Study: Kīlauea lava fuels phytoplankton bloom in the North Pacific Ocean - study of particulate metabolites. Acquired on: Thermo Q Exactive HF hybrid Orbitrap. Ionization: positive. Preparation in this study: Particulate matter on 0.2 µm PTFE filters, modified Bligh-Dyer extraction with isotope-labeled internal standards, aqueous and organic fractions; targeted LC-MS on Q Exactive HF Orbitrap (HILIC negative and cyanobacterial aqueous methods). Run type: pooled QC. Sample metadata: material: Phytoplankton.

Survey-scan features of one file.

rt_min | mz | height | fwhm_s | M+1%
1.87 | 171.101 | 8.7e4 | 3 | -
1.87 | 112.076 | 4.6e4 | 125 | -
1.87 | 117.955 | 4.6e4 | 150 | -
1.88 | 213.283 | 5.0e4 | 2 | -
1.88 | 214.901 | 4.5e4 | 1 | -
1.88 | 292.885 | 3.9e4 | 3 | -
1.88 | 385.111 | 6.1e5 | 3 | 10
1.88 | 407.093 | 2.1e5 | 3 | -
1.88 | 99.014 | 9.3e4 | 7 | -
1.88 | 160.023 | 8.3e4 | 37 | -
1.88 | 141.984 | 7.8e4 | 2 | -
1.89 | 259.100 | 1.7e5 | 3 | -
1.89 | 197.081 | 5.2e4 | 3 | -
1.90 | 215.090 | 2.3e5 | 159 | -
1.90 | 142.004 | 8.1e4 | 162 | -
1.90 | 180.574 | 4.8e4 | 5 | -
1.90 | 200.991 | 4.3e4 | 4 | -
1.91 | 232.120 | 7.3e4 | 108 | -
1.91 | 128.951 | 6.0e5 | 299 | -
1.91 | 96.053 | 1.9e5 | 170 | -
1.91 | 200.972 | 1.5e5 | 215 | -
1.91 | 172.977 | 6.4e4 | 157 | -
1.92 | 171.102 | 1.0e5 | 7 | -
1.92 | 181.086 | 4.2e4 | 5 | -
1.92 | 174.957 | 1.0e5 | 210 | -
1.92 | 100.510 | 9.5e4 | 114 | -
1.93 | 226.053 | 1.6e5 | 229 | -
1.93 | 316.053 | 5.9e4 | 36 | -
1.93 | 249.185 | 4.1e4 | 7 | -
1.93 | 115.964 | 1.9e5 | 172 | -
1.93 | 141.984 | 8.5e4 | 3 | -
1.93 | 147.066 | 5.3e4 | 2 | -
1.93 | 148.112 | 5.3e4 | 61 | -
1.94 | 191.089 | 9.5e5 | 3 | 8
1.94 | 192.093 | 9.4e4 | 3 | -
1.94 | 248.051 | 8.6e4 | 170 | -
1.94 | 144.081 | 7.1e4 | 3 | -
1.94 | 230.098 | 5.9e4 | 4 | -
1.94 | 214.115 | 5.9e4 | 121 | -
1.94 | 214.901 | 4.7e4 | 11 | -
1.94 | 179.064 | 4.1e4 | 33 | -
1.94 | 209.119 | 9.9e4 | 3 | -
1.94 | 112.967 | 8.1e4 | 181 | -
1.95 | 227.079 | 1.2e5 | 4 | -
1.95 | 146.060 | 9.4e4 | 3 | -
1.95 | 117.960 | 8.1e4 | 155 | -
1.95 | 214.064 | 6.4e4 | 48 | -
1.95 | 159.092 | 5.8e4 | 3 | -
1.95 | 130.065 | 4.8e4 | 6 | -
1.95 | 213.283 | 4.7e4 | 18 | -
1.96 | 200.991 | 5.1e4 | 2 | -
1.96 | 167.070 | 4.2e4 | 8 | -
1.96 | 131.534 | 4.0e4 | 4 | -
1.96 | 98.097 | 3.8e4 | 23 | -
1.96 | 111.021 | 5.0e5 | 99 | -
1.96 | 126.972 | 1.1e5 | 212 | -
1.96 | 141.984 | 6.7e4 | 3 | -
1.96 | 132.081 | 4.0e4 | 2 | -
1.97 | 227.175 | 6.9e4 | 3 | -
1.97 | 184.540 | 6.1e4 | 26 | -
1.98 | 111.969 | 1.7e5 | 195 | -
1.98 | 99.014 | 9.2e4 | 3 | -
1.98 | 124.041 | 4.2e5 | 3 | -
1.98 | 180.574 | 3.9e4 | 6 | -
1.99 | 303.884 | 1.3e5 | 141 | -
1.99 | 161.096 | 4.4e4 | 83 | -
1.99 | 173.959 | 4.7e4 | 45 | -
2.00 | 200.991 | 4.3e4 | 1 | -
2.01 | 94.546 | 1.6e5 | 6 | -
2.02 | 110.522 | 2.0e5 | 19 | -
2.02 | 216.095 | 1.5e5 | 41 | -
2.02 | 246.170 | 5.9e4 | 6 | -
2.02 | 180.575 | 4.3e4 | 3 | -
2.02 | 141.983 | 8.2e4 | 3 | -
2.03 | 124.041 | 4.1e5 | 5 | -
2.03 | 167.070 | 4.1e4 | 3 | -
2.03 | 176.952 | 4.0e4 | 45 | -
2.04 | 99.014 | 8.9e4 | 4 | -
2.05 | 141.984 | 7.5e4 | 3 | -
2.05 | 167.034 | 5.0e4 | 4 | -
2.05 | 150.085 | 4.2e4 | 2 | -
2.06 | 124.041 | 4.1e5 | 3 | -
2.06 | 168.096 | 4.6e4 | 2 | -
2.06 | 141.054 | 4.9e4 | 48 | -
2.06 | 246.007 | 4.0e4 | 3 | -
2.07 | 169.086 | 8.7e4 | 137 | -
2.07 | 167.070 | 4.7e4 | 3 | -
2.07 | 180.575 | 4.3e4 | 3 | -
2.07 | 103.032 | 3.9e4 | 7 | -
2.08 | 114.967 | 6.6e4 | 163 | -
2.09 | 100.033 | 4.1e4 | 17 | -
2.10 | 327.201 | 5.9e5 | 3 | 16
2.10 | 349.183 | 3.8e5 | 4 | 15
2.10 | 372.259 | 2.1e5 | 4 | 18
2.10 | 141.984 | 7.7e4 | 4 | -
2.11 | 167.070 | 5.5e4 | 7 | -
2.12 | 124.041 | 4.0e5 | 4 | 7
2.12 | 222.573 | 4.3e4 | 5 | -
2.13 | 298.097 | 3.8e5 | 3 | 17
2.13 | 253.191 | 1.5e5 | 3 | -
